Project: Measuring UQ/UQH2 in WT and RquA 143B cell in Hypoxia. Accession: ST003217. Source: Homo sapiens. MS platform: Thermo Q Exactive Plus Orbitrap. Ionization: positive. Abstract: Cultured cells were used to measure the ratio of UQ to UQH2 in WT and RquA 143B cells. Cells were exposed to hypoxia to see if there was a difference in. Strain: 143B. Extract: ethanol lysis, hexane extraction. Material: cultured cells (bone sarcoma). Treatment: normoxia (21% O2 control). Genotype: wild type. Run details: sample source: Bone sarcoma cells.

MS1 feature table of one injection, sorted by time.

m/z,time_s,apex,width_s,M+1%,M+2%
974.745,282,4.7e4,3,-,-
728.525,282,1.7e5,14,53,-
704.566,282,1.5e5,3,-,-
633.486,282,1.5e5,3,36,-
644.530,282,1.3e5,2,28,-
659.496,282,1.2e5,3,42,-
832.583,282,1.1e5,3,-,-
705.597,282,8.1e4,3,-,-
816.580,282,5.9e4,2,-,-
651.648,282,5.5e4,3,-,-
723.517,282,4.3e4,4,-,-
742.568,282,1.6e5,4,-,-
837.622,282,1.5e5,3,-,-
826.715,282,1.4e5,3,-,-
654.621,282,1.3e5,2,-,-
652.635,282,1.2e5,1,48,-
656.593,282,1.1e5,3,-,-
730.565,282,1.0e5,2,-,-
606.554,282,9.4e4,3,-,-
702.539,282,8.9e4,3,-,-
628.388,282,6.8e4,2,-,-
760.823,282,4.4e4,2,63,-
637.550,283,5.0e4,2,-,-
825.584,283,4.4e4,2,-,-
724.523,283,4.3e4,3,-,-
730.571,283,1.2e5,2,-,-
694.604,283,6.6e4,1,-,-
832.668,283,5.6e4,2,-,-
779.577,283,1.2e5,4,-,-
722.534,283,7.8e4,1,-,-
760.871,283,7.7e4,8,-,-
628.818,283,6.0e4,2,-,-
714.527,283,5.8e4,4,-,-
657.603,283,4.7e4,1,-,-
672.627,283,1.4e5,3,47,31
833.592,283,6.9e4,4,-,-
646.838,283,4.8e4,2,-,-
691.542,283,1.6e5,3,-,-
816.570,283,8.0e4,3,-,-
753.553,283,7.7e4,7,-,-
